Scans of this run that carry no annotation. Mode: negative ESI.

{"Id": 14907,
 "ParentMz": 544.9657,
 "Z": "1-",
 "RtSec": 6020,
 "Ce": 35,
 "mz_values": [469.3441, 481.0685, 491.5762, 499.3942, 500.4096, 501.3272, 526.3487, 527.2354],
 "intensity_values": [12, 999, 15, 67, 58, 22, 33, 18]}

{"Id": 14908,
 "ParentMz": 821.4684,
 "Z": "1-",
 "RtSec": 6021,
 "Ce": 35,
 "mz_values": [243.2178, 261.2225, 277.3178, 445.3307, 446.1285, 479.0391, 513.1624, 537.2947, 543.3749, 582.3214, 677.3586, 678.4389, 691.8730, 757.2930, 758.3694, 775.3483, 776.4373, 785.7776, 786.5472, 787.3755, 803.7326, 804.6123],
 "intensity_values": [11, 54, 96, 32, 11, 18, 26, 18, 14, 18, 35, 20, 15, 69, 39, 999, 480, 19, 164, 15, 51, 107]}

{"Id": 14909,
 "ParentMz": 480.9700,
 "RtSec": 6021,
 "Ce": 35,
 "mz_values": [169.0431, 212.8752, 219.0000, 228.8569, 231.0202, 255.1958, 256.3087, 269.0206, 280.9269, 281.8605, 282.9873, 311.2999, 331.1042, 341.0963, 381.1393, 409.2737, 417.6575, 434.3827, 435.3498, 436.4019, 437.3853, 449.4281, 451.3411, 453.2248, 461.1687, 462.4853, 463.3594, 477.0291],
 "intensity_values": [345, 29, 260, 16, 73, 33, 16, 31, 999, 35, 18, 21, 839, 16, 18, 33, 57, 240, 99, 73, 52, 44, 23, 47, 24, 66, 179, 43]}

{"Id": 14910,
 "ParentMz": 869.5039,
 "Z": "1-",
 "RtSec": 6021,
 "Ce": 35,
 "mz_values": [416.2183, 496.2548, 505.4291, 539.2802, 581.3038, 582.3109, 583.6127, 595.2823, 597.2590, 598.2921, 599.3511, 607.5116, 639.4393, 653.3268, 682.0379, 695.5598, 767.0797, 822.4006, 823.5331, 825.6398, 832.5242, 833.6388, 835.6318, 836.6998, 837.5507, 850.5317, 851.5535, 852.5618],
 "intensity_values": [29, 33, 49, 26, 20, 19, 22, 29, 411, 250, 81, 19, 40, 41, 35, 24, 26, 58, 56, 164, 22, 20, 117, 82, 35, 999, 701, 258]}

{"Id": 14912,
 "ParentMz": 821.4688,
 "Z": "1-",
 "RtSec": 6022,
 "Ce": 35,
 "mz_values": [243.2363, 249.1835, 261.2417, 263.2807, 279.2349, 445.4034, 479.2078, 497.2730, 513.1076, 675.0888, 677.0319, 677.6345, 735.8460, 757.1776, 762.9503, 774.6682, 775.3820, 784.5295, 786.4345, 802.4891, 803.5017],
 "intensity_values": [11, 20, 64, 13, 11, 19, 29, 18, 16, 13, 23, 33, 11, 84, 11, 211, 999, 18, 33, 52, 60]}

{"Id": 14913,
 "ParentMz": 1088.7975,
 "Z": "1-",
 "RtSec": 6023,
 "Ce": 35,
 "mz_values": [461.0125, 559.4615, 617.5233, 712.5309, 713.5772, 723.5460, 758.3647, 759.4974, 788.4659, 789.7091, 790.9454, 807.8682, 885.5913, 952.2186, 966.9778, 981.0555, 985.7773, 1005.6936, 1008.0906, 1020.5924, 1042.8674, 1043.7843, 1051.1022, 1054.0627, 1070.8696, 1071.7983, 1074.9767, 1081.9956],
 "intensity_values": [62, 19, 17, 120, 99, 25, 181, 118, 41, 94, 19, 16, 16, 27, 32, 14, 23, 13, 32, 33, 234, 999, 36, 64, 44, 96, 15, 14]}

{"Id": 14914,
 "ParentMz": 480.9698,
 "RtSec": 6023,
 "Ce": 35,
 "mz_values": [168.8934, 169.9419, 218.9784, 231.0177, 254.0866, 255.2336, 281.0503, 282.0574, 309.0552, 331.0441, 332.1874, 344.3254, 362.2530, 379.0100, 391.2843, 393.8271, 419.4641, 423.1982, 426.4202, 433.4157, 434.4076, 435.2510, 436.5074, 445.1674, 462.1611, 463.4444, 475.7826, 477.3566],
 "intensity_values": [450, 23, 252, 58, 23, 78, 999, 31, 33, 685, 23, 21, 16, 34, 25, 18, 46, 55, 15, 25, 206, 37, 31, 15, 66, 100, 47, 42]}

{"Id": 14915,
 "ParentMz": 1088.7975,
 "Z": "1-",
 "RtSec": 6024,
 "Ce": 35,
 "mz_values": [490.2580, 605.7054, 609.7689, 693.7970, 713.4953, 714.2748, 714.9366, 715.9961, 741.3698, 742.6921, 746.4009, 748.7945, 758.5490, 759.6227, 760.5182, 779.5883, 790.7114, 838.7311, 847.7214, 1006.8430, 1036.4130, 1042.2935, 1043.6106, 1044.7664, 1045.8268, 1048.3940, 1072.2029, 1073.0038],
 "intensity_values": [35, 47, 36, 24, 93, 39, 43, 61, 100, 79, 19, 33, 162, 311, 214, 50, 115, 21, 31, 50, 60, 19, 248, 999, 37, 33, 51, 41]}

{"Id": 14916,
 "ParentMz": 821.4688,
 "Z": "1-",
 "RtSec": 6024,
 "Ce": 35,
 "mz_values": [243.2956, 261.2577, 330.1767, 445.2886, 479.3500, 497.4498, 513.3347, 514.0086, 526.4367, 551.2128, 554.3696, 564.7330, 582.5632, 673.6270, 677.5013, 678.5367, 732.3170, 757.2845, 758.3204, 762.1949, 771.6463, 775.3260, 776.4724, 785.7341, 786.6085, 787.6498, 803.4537, 804.7508],
 "intensity_values": [20, 96, 18, 40, 10, 25, 15, 11, 12, 17, 10, 13, 31, 11, 55, 25, 15, 125, 45, 16, 15, 999, 730, 17, 320, 28, 48, 192]}

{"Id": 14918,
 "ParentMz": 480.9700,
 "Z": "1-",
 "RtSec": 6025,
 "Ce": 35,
 "mz_values": [168.9678, 183.0670, 218.9823, 230.8857, 256.3212, 265.2025, 268.8526, 275.2605, 281.0884, 282.1178, 298.2353, 311.3435, 325.0508, 330.9876, 375.4485, 377.3253, 396.2861, 408.4709, 409.4820, 419.5003, 434.4373, 435.2852, 437.2182, 449.3854, 451.3961, 462.5155, 463.4252, 474.2709],
 "intensity_values": [281, 13, 215, 76, 15, 26, 13, 13, 999, 26, 11, 13, 12, 575, 24, 13, 14, 11, 13, 27, 83, 54, 95, 14, 33, 22, 45, 22]}

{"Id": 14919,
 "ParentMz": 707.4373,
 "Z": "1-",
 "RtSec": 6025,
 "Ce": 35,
 "mz_values": [211.2185, 235.2188, 252.9849, 277.2379, 321.3059, 377.4540, 427.4791, 429.2635, 447.2680, 471.5448, 506.4354, 513.0710, 526.5140, 536.5967, 606.2023, 652.9459, 653.5919, 661.5529, 663.1090, 670.7264, 679.1560, 688.6018, 689.5759],
 "intensity_values": [458, 24, 34, 999, 13, 12, 21, 422, 228, 21, 12, 103, 16, 12, 11, 12, 16, 26, 15, 16, 16, 92, 104]}

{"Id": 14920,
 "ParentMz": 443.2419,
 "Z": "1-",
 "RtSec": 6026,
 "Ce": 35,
 "mz_values": [145.1026, 186.1619, 190.9507, 272.3162, 275.2970, 293.1439, 327.2485, 337.1631, 351.7706, 353.4136, 355.3359, 369.2867, 370.1997, 374.2119, 375.1927, 381.1967, 387.3231, 388.4759, 389.3168, 397.1600, 398.2972, 399.3295, 400.3261, 407.2998, 424.4499, 425.3756, 426.4726, 437.2539],
 "intensity_values": [81, 54, 58, 52, 71, 147, 95, 58, 63, 145, 122, 132, 104, 57, 91, 80, 999, 74, 91, 165, 189, 298, 77, 274, 263, 285, 101, 122]}

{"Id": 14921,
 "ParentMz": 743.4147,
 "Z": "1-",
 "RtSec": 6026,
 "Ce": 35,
 "mz_values": [211.1678, 271.2018, 277.2168, 387.4073, 401.6525, 405.1913, 406.4741, 412.2559, 413.4003, 429.2186, 431.8719, 447.2360, 471.4360, 507.3945, 513.1078, 579.6768, 581.0826, 590.2300, 597.5659, 614.2156, 696.6673, 697.5899, 699.3373, 707.2991, 714.6263, 724.9495, 725.5844, 726.8591],
 "intensity_values": [57, 18, 202, 15, 13, 16, 16, 123, 43, 40, 15, 20, 28, 51, 19, 35, 11, 14, 277, 13, 13, 25, 79, 999, 18, 33, 25, 13]}

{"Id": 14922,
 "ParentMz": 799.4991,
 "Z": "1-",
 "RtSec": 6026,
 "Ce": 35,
 "mz_values": [285.1933, 311.3260, 345.2810, 413.3573, 431.4337, 468.3769, 469.4087, 487.3651, 505.3863, 561.7849, 579.6139, 639.6196, 663.4425, 707.5258, 725.5200, 745.4598, 752.5872, 753.6519, 754.5558, 755.4852, 762.4354, 781.5788],
 "intensity_values": [29, 69, 15, 333, 212, 10, 20, 618, 820, 22, 76, 101, 15, 549, 999, 21, 57, 35, 11, 16, 14, 13]}

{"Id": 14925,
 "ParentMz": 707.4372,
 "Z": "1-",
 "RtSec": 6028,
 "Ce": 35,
 "mz_values": [211.2208, 235.0562, 253.0571, 277.2737, 298.0826, 370.2593, 387.3829, 411.3976, 429.3114, 443.5042, 447.2322, 468.9509, 471.3477, 513.2209, 536.6259, 561.3597, 644.5841, 645.2707, 653.3032, 660.5445, 662.5015, 663.2714, 669.5853, 670.3787, 671.4244, 688.7343, 689.4946, 690.2125],
 "intensity_values": [500, 22, 64, 999, 21, 14, 39, 16, 280, 94, 279, 33, 22, 158, 23, 29, 27, 36, 32, 20, 34, 54, 20, 15, 34, 97, 35, 27]}

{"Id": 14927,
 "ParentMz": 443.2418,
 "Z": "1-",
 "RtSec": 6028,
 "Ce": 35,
 "mz_values": [267.2423, 268.8441, 277.0880, 285.2283, 293.0256, 295.1569, 297.2236, 323.3724, 337.4036, 345.1552, 352.7028, 353.3963, 355.2273, 379.1486, 381.2619, 387.3286, 389.3033, 396.8561, 398.4400, 399.3627, 406.7000, 407.3942, 413.1809, 424.4596, 425.2903, 427.2904, 437.3940, 438.4177],
 "intensity_values": [138, 62, 77, 63, 60, 68, 57, 86, 154, 61, 60, 213, 108, 63, 81, 999, 119, 130, 88, 496, 81, 214, 96, 196, 219, 180, 82, 57]}

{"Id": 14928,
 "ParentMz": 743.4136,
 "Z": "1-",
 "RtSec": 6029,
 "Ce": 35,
 "mz_values": [211.2488, 277.1839, 301.3465, 366.9905, 401.1782, 412.2205, 413.2611, 429.3468, 447.2886, 482.2000, 484.5516, 485.8765, 506.7638, 507.5031, 512.9109, 563.5577, 579.5337, 597.5814, 609.3849, 637.3077, 659.2165, 682.9889, 696.6967, 697.4084, 698.4204, 699.4724, 707.2920, 725.5899],
 "intensity_values": [39, 163, 16, 35, 19, 260, 55, 86, 38, 18, 23, 18, 45, 56, 53, 28, 19, 453, 23, 17, 24, 20, 39, 70, 17, 76, 999, 147]}

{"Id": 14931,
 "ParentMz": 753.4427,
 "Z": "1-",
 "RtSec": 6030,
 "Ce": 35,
 "mz_values": [277.3219, 297.0468, 429.3665, 447.2328, 458.2244, 491.5728, 499.4042, 513.1503, 529.6024, 609.4584, 707.3082, 709.0291, 714.4487, 715.7807, 717.0160, 735.4804, 738.6579],
 "intensity_values": [90, 11, 44, 15, 11, 14, 28, 21, 12, 14, 999, 40, 24, 17, 18, 27, 16]}

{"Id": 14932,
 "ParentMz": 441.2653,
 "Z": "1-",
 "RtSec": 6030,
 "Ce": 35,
 "mz_values": [200.8174, 263.2412, 264.1888, 275.2281, 297.3478, 298.1815, 327.1461, 347.1128, 353.3182, 355.1909, 371.4082, 372.0436, 387.4629, 388.9952, 390.3081, 396.7543, 397.9488, 399.2265, 405.2351, 406.4554, 407.4055, 413.4766, 424.2740, 425.4317, 426.4457, 435.4255, 437.1771, 438.3943],
 "intensity_values": [78, 62, 62, 87, 76, 77, 68, 185, 201, 122, 107, 66, 999, 354, 75, 126, 138, 432, 60, 76, 264, 264, 363, 723, 60, 119, 222, 114]}

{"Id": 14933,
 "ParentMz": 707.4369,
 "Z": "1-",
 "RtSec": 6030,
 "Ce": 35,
 "mz_values": [211.2261, 235.1971, 253.0060, 277.2875, 335.2831, 428.6572, 429.3469, 435.9076, 447.2428, 471.4555, 512.7805, 513.4222, 607.6370, 623.3879, 627.4980, 635.5920, 639.5698, 644.7258, 647.9047, 653.5745, 661.2599, 663.4387, 669.2988, 671.1941, 681.0515, 689.0236, 689.9323, 690.5457],
 "intensity_values": [439, 39, 104, 999, 31, 79, 274, 24, 171, 34, 61, 73, 30, 36, 46, 44, 42, 81, 24, 105, 54, 125, 54, 65, 62, 123, 170, 39]}

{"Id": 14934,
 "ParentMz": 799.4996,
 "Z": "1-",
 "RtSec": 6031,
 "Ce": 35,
 "mz_values": [413.3427, 431.2972, 454.3120, 468.3242, 469.2837, 487.4178, 505.4501, 561.4593, 579.5651, 639.6504, 707.5428, 725.4796, 751.6990, 752.5336, 753.6600, 754.8789, 761.9524, 781.5231],
 "intensity_values": [66, 78, 31, 21, 15, 137, 123, 13, 34, 126, 474, 999, 16, 145, 70, 15, 12, 13]}

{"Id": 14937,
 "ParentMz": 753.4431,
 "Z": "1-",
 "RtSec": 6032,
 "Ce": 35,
 "mz_values": [277.3220, 311.2648, 381.0146, 429.2582, 463.4460, 473.3382, 499.4597, 510.5945, 513.1431, 618.7702, 637.8455, 639.8693, 679.1257, 681.2018, 690.8862, 707.3214, 709.2476, 713.0930, 715.4083, 717.1201, 735.6750],
 "intensity_values": [50, 13, 11, 29, 12, 11, 31, 12, 17, 11, 19, 15, 11, 12, 25, 999, 39, 12, 25, 24, 27]}

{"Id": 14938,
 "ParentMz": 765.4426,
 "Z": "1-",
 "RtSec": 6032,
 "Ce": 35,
 "mz_values": [459.3556, 619.7489, 719.3450, 720.0953, 728.8994, 729.6168, 746.8099, 747.6703],
 "intensity_values": [11, 18, 999, 11, 15, 12, 27, 28]}

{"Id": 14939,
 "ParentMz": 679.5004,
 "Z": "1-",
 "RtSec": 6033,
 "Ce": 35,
 "mz_values": [225.1893, 271.3154, 277.2851, 342.9418, 360.3976, 415.4473, 429.2372, 441.5200, 447.2329, 471.4979, 513.7493, 531.6132, 533.4570, 567.4445, 573.5585, 587.4834, 589.7629, 603.4890, 607.5427, 616.9188, 619.3078, 621.7667, 633.5419, 635.3246, 643.7026, 659.5099, 661.0720, 661.7318],
 "intensity_values": [81, 758, 49, 25, 17, 40, 17, 26, 24, 26, 26, 28, 64, 37, 41, 53, 46, 84, 38, 50, 20, 36, 39, 999, 38, 57, 47, 181]}

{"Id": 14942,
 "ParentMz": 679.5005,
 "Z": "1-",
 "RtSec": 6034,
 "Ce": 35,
 "mz_values": [225.2398, 331.1864, 421.4906, 447.2246, 466.5665, 471.1583, 540.4244, 547.5648, 549.8111, 551.4694, 563.2360, 564.3277, 575.8212, 583.4973, 590.5306, 592.8683, 597.2870, 599.1841, 605.2768, 617.2227, 625.3770, 632.9161, 634.0862, 635.2678, 642.4626, 643.4910, 660.6547, 661.6168],
 "intensity_values": [57, 68, 22, 40, 23, 27, 27, 25, 68, 28, 35, 29, 33, 30, 55, 30, 56, 34, 167, 78, 26, 56, 27, 999, 23, 52, 60, 109]}

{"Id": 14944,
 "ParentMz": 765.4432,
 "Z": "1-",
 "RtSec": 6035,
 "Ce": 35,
 "mz_values": [459.2275, 657.8021, 719.3575, 728.4089, 746.6370, 747.4766],
 "intensity_values": [15, 13, 999, 31, 14, 26]}

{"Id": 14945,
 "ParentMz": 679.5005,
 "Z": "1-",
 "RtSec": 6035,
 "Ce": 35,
 "mz_values": [211.1753, 225.2822, 271.2160, 272.2082, 280.1514, 367.4030, 399.0230, 429.1919, 504.9913, 523.3534, 525.4063, 538.2532, 544.1865, 558.4354, 590.4636, 600.6502, 606.5538, 629.3235, 634.2313, 635.5014, 636.2245, 636.9229, 649.3149, 653.0580, 661.7822, 662.6891, 663.4811, 665.7596],
 "intensity_values": [23, 28, 738, 331, 45, 42, 33, 47, 48, 27, 43, 25, 25, 41, 52, 47, 55, 49, 34, 162, 999, 35, 24, 57, 287, 100, 23, 35]}

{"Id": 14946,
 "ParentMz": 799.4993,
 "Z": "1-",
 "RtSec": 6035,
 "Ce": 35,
 "mz_values": [413.3322, 421.1138, 469.2957, 487.4368, 505.4821, 541.2581, 579.4395, 639.5412, 663.7226, 707.5253, 715.7028, 725.6115, 735.3602, 752.5223, 753.4813, 755.3629, 757.4011, 763.4421, 764.5472, 780.8344, 781.6490],
 "intensity_values": [44, 10, 16, 182, 120, 12, 78, 44, 12, 564, 23, 999, 13, 18, 90, 37, 21, 14, 14, 11, 30]}

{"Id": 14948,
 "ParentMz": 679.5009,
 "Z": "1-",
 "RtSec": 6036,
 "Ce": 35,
 "mz_values": [225.1877, 249.1642, 277.3088, 319.1491, 331.2144, 424.8763, 437.1348, 439.7525, 538.1639, 547.6531, 553.2986, 556.3128, 559.7159, 589.1320, 595.1830, 611.2087, 616.8901, 618.0402, 629.7149, 633.4233, 634.0904, 635.2809, 637.1308, 643.3848, 649.8284, 659.5605, 660.7325, 661.4445],
 "intensity_values": [126, 75, 64, 53, 29, 45, 28, 64, 42, 44, 69, 32, 45, 30, 48, 51, 40, 42, 30, 58, 55, 999, 32, 45, 58, 55, 101, 368]}

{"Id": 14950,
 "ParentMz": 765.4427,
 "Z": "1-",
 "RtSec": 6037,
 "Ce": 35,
 "mz_values": [223.2038, 277.2697, 434.3701, 719.2952, 728.6143, 729.6854, 747.5424],
 "intensity_values": [14, 21, 15, 999, 14, 13, 22]}

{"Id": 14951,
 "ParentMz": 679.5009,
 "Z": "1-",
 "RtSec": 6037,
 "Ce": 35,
 "mz_values": [226.2618, 241.9606, 272.3143, 293.3350, 360.4456, 381.2501, 410.4011, 454.3265, 486.2159, 498.3123, 520.1417, 525.3411, 560.4016, 566.5380, 605.8549, 608.5537, 620.2910, 622.4144, 634.2567, 636.2826, 637.2711, 644.9407, 649.5369, 652.4196, 661.8969, 662.6242, 663.5751, 677.5913],
 "intensity_values": [70, 33, 198, 50, 56, 95, 85, 29, 46, 85, 44, 33, 28, 64, 49, 50, 72, 25, 139, 999, 37, 168, 222, 137, 365, 124, 39, 67]}

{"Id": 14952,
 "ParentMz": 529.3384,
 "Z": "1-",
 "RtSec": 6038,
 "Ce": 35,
 "mz_values": [199.1598, 227.0498, 241.0394, 282.8972, 287.2579, 294.1951, 315.1642, 339.1471, 369.7853, 373.3550, 375.3448, 398.3577, 399.8418, 440.4481, 443.3251, 445.5365, 455.5227, 475.5294, 479.3582, 485.4510, 487.1421, 491.1826, 493.0805, 494.3531, 502.5084, 511.2986, 512.3693, 513.5152],
 "intensity_values": [26, 20, 78, 65, 31, 21, 23, 100, 46, 57, 73, 40, 42, 54, 25, 57, 20, 49, 148, 214, 34, 23, 36, 111, 36, 999, 290, 108]}

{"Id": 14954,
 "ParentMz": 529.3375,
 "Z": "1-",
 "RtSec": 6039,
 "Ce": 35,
 "mz_values": [227.0420, 276.7935, 281.1675, 313.1380, 335.9836, 354.0341, 361.1368, 403.4495, 411.4398, 432.2835, 443.1423, 445.4797, 447.3045, 449.3082, 451.4109, 456.1760, 459.2853, 461.2329, 467.5023, 475.2324, 483.3921, 485.3504, 487.3207, 494.4623, 499.5311, 510.3583, 511.3413, 512.3452],
 "intensity_values": [36, 26, 43, 59, 26, 25, 30, 77, 50, 29, 30, 31, 48, 60, 55, 24, 43, 72, 56, 41, 34, 121, 39, 47, 31, 70, 999, 313]}

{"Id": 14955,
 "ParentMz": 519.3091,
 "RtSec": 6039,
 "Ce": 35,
 "mz_values": [263.2462, 265.1337, 266.0134, 445.1418, 449.4929, 463.4734, 465.5372, 473.4630, 475.4349, 476.5203, 477.4938, 483.2727, 501.4266, 502.5073, 503.4698, 504.4858, 513.2988],
 "intensity_values": [11, 145, 11, 22, 12, 53, 41, 40, 236, 85, 17, 12, 999, 399, 433, 173, 21]}

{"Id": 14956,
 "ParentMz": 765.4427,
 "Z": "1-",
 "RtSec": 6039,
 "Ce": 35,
 "mz_values": [277.2473, 379.9963, 408.2006, 433.3134, 434.3164, 436.1661, 441.1458, 460.4897, 512.8813, 620.6573, 663.4533, 674.4761, 702.4488, 719.6821, 720.4178, 722.2959, 728.4987, 729.1822, 731.6081, 745.6514, 748.2178],
 "intensity_values": [19, 12, 10, 10, 12, 13, 15, 12, 14, 10, 10, 11, 27, 150, 999, 21, 39, 14, 21, 12, 68]}

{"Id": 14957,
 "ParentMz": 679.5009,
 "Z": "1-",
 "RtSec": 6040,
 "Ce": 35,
 "mz_values": [225.2032, 271.3022, 272.0467, 294.8696, 381.0147, 399.4879, 427.1361, 506.2379, 518.7178, 561.7138, 576.8474, 594.2263, 606.0383, 607.0478, 612.5521, 617.9329, 620.6877, 626.6877, 633.4116, 634.3698, 636.3074, 642.4586, 643.9485, 652.8307, 661.7209, 662.6691, 663.5598, 665.6358],
 "intensity_values": [52, 514, 441, 56, 37, 48, 32, 44, 43, 47, 27, 66, 139, 102, 140, 50, 67, 30, 26, 277, 999, 41, 53, 49, 50, 118, 122, 56]}

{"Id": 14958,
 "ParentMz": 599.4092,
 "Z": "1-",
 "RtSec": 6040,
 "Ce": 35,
 "mz_values": [267.1683, 311.2952, 327.3306, 330.2686, 345.2105, 353.3841, 376.3591, 418.4290, 419.4453, 439.4855, 441.2827, 516.9628, 521.2450, 522.7449, 523.8150, 525.5666, 527.3992, 537.5263, 539.2163, 539.8369, 541.5692, 545.4136, 552.8647, 553.5632, 563.4224, 565.7166, 581.4618, 583.2966],
 "intensity_values": [19, 41, 124, 22, 34, 18, 31, 21, 36, 46, 47, 24, 20, 28, 21, 26, 20, 22, 56, 22, 46, 42, 20, 36, 608, 21, 999, 36]}

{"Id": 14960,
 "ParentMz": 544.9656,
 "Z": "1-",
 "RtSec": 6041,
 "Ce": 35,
 "mz_values": [481.0274, 499.2038, 500.2097, 501.2664],
 "intensity_values": [999, 26, 17, 10]}

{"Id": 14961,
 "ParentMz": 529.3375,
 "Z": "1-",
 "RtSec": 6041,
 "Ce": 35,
 "mz_values": [195.9865, 244.8610, 253.9936, 282.8901, 291.2679, 360.2480, 369.4392, 395.2635, 427.1566, 443.0207, 453.0818, 467.6632, 477.2006, 479.2601, 481.3991, 482.3323, 483.3499, 485.2670, 488.4709, 490.2164, 493.2012, 495.5567, 510.5567, 511.4276, 512.3037, 513.2115, 523.4239, 525.4164],
 "intensity_values": [40, 44, 63, 25, 28, 105, 40, 74, 49, 68, 28, 43, 25, 92, 48, 43, 28, 161, 30, 49, 27, 45, 47, 999, 267, 79, 23, 31]}

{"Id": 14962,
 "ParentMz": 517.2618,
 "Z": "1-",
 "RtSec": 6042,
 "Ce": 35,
 "mz_values": [223.1090, 263.0900, 265.0229, 265.9799, 321.3279, 325.3803, 456.8095, 458.4835, 460.4724, 463.3288, 465.4604, 475.4444, 476.3872, 477.3970, 483.3762, 501.3996, 502.6078, 503.4997, 504.5783, 513.3167],
 "intensity_values": [35, 12, 144, 31, 15, 10, 13, 26, 12, 53, 50, 452, 244, 17, 14, 999, 480, 456, 197, 21]}

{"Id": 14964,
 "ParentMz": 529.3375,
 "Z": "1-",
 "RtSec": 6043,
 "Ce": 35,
 "mz_values": [201.1703, 233.9695, 274.9423, 282.9166, 299.0556, 314.9448, 367.2333, 381.1616, 396.3019, 424.6794, 431.1832, 434.2395, 446.1451, 448.7031, 459.3884, 462.3673, 468.0847, 476.8019, 479.2724, 486.3619, 488.4518, 492.5682, 494.2836, 495.0666, 498.2126, 512.2996, 513.4859, 514.2881],
 "intensity_values": [57, 63, 83, 59, 103, 159, 89, 58, 142, 225, 175, 45, 76, 54, 72, 100, 136, 171, 55, 156, 70, 67, 441, 180, 179, 999, 261, 53]}

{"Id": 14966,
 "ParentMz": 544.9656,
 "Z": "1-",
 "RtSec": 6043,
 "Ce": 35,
 "mz_values": [481.0516, 499.2438, 500.3514],
 "intensity_values": [999, 18, 17]}

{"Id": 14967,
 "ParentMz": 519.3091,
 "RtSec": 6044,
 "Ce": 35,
 "mz_values": [265.0496, 266.0026, 281.2576, 417.6569, 461.3557, 463.2202, 465.3307, 475.4119, 476.4429, 477.3081, 483.6890, 486.2293, 491.3118, 501.4064, 502.3949, 503.4112, 504.5235],
 "intensity_values": [170, 44, 11, 11, 12, 38, 53, 309, 138, 33, 17, 12, 19, 999, 372, 424, 173]}

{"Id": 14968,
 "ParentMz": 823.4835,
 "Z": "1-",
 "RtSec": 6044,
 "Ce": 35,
 "mz_values": [249.1986, 280.9969, 492.3198, 513.1123, 537.4346, 538.4156, 541.4402, 554.3393, 555.3509, 582.1103, 583.5056, 696.4965, 703.1547, 707.7723, 713.4838, 734.8746, 753.4940, 770.8680, 776.5184, 777.6043, 779.0687, 779.8832, 786.6608, 787.7101, 788.6810, 804.8070, 805.5711, 806.3422],
 "intensity_values": [24, 33, 39, 42, 24, 25, 51, 23, 110, 59, 41, 56, 24, 33, 23, 28, 39, 27, 166, 373, 68, 38, 999, 533, 45, 366, 365, 33]}

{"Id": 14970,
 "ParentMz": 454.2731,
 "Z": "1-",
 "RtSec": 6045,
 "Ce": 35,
 "mz_values": [201.0061, 391.4169, 408.3567, 409.4457, 410.1018, 418.1103, 436.3342],
 "intensity_values": [23, 12, 999, 13, 34, 10, 62]}

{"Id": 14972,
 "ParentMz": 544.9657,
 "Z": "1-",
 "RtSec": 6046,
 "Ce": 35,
 "mz_values": [481.0684, 500.3693],
 "intensity_values": [999, 16]}

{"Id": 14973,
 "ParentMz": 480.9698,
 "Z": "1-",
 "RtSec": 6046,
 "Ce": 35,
 "mz_values": [168.9753, 200.0502, 218.9214, 220.0984, 230.8578, 255.1449, 257.2444, 269.0009, 279.0947, 281.0144, 282.1382, 331.1010, 332.1339, 373.3985, 375.2047, 393.3818, 416.7093, 434.3878, 437.4129, 451.4698, 452.1770, 463.4665, 464.4597, 478.2928],
 "intensity_values": [424, 23, 238, 12, 20, 12, 12, 27, 27, 999, 28, 676, 35, 20, 10, 12, 16, 97, 16, 25, 14, 114, 20, 14]}

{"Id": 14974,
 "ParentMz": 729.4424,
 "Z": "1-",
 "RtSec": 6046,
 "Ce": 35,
 "mz_values": [285.0423, 341.1935, 343.2842, 361.3068, 369.0626, 373.2256, 382.3126, 401.3197, 417.1417, 423.4267, 447.0236, 467.5510, 470.5216, 566.6490, 581.6031, 582.4811, 653.4474, 657.1263, 680.4402, 682.6376, 683.6365, 684.5632, 685.5246, 693.3324, 697.3941, 710.9548, 711.7200, 714.9390],
 "intensity_values": [57, 74, 46, 40, 40, 105, 40, 85, 49, 49, 27, 44, 28, 33, 30, 45, 86, 32, 36, 999, 834, 188, 290, 50, 59, 169, 148, 82]}

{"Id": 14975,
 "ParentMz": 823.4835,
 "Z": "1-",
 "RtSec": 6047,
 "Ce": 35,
 "mz_values": [243.3005, 261.1918, 397.1385, 479.3141, 485.3721, 496.4670, 538.1899, 554.5423, 563.3174, 565.2797, 578.9450, 582.4299, 583.4052, 596.4069, 644.7552, 743.8053, 762.6262, 776.6081, 777.5134, 779.7891, 780.4127, 786.5477, 787.5706, 788.7866, 790.7978, 805.2700, 806.3047, 807.4810],
 "intensity_values": [92, 68, 42, 35, 56, 44, 44, 39, 33, 34, 35, 173, 106, 39, 42, 36, 32, 338, 383, 50, 33, 999, 433, 61, 54, 568, 55, 34]}

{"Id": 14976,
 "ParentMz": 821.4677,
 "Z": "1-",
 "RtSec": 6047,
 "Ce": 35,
 "mz_values": [243.2993, 261.1735, 277.3010, 279.2051, 465.3065, 484.8239, 507.5500, 510.1600, 513.1247, 538.3807, 539.3004, 553.5356, 639.4728, 677.3641, 717.7070, 737.2241, 755.5944, 757.1602, 774.6487, 775.5009, 776.7428, 777.7580, 784.7733, 785.4781, 788.5984, 802.6653, 803.5678, 806.5883],
 "intensity_values": [61, 107, 999, 130, 82, 50, 62, 57, 630, 121, 77, 54, 71, 56, 55, 70, 96, 89, 477, 614, 100, 126, 98, 139, 95, 284, 392, 76]}

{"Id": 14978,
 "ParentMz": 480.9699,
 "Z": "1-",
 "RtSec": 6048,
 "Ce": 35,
 "mz_values": [168.9604, 200.2528, 219.0261, 220.1595, 228.9455, 230.9943, 269.1176, 271.2357, 279.2795, 281.0613, 282.0463, 311.3863, 331.0064, 332.0649, 377.3020, 419.2924, 434.3111, 435.4071, 436.3730, 443.3477, 449.2539, 462.5414, 463.4385, 465.3102],
 "intensity_values": [400, 17, 282, 12, 27, 70, 40, 18, 59, 999, 30, 10, 657, 11, 30, 24, 206, 46, 32, 11, 41, 33, 57, 25]}

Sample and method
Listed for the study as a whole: Petroselinum crispum, blank sample
Mass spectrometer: LTQ-FT (Thermo Fisher Scientific)
This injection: treatment: cultivation shelf grown, 34S labeled; organism: Petroselinum crispum; cultivar: Paramount
Title: LC-MS analysis of parsley
Accession: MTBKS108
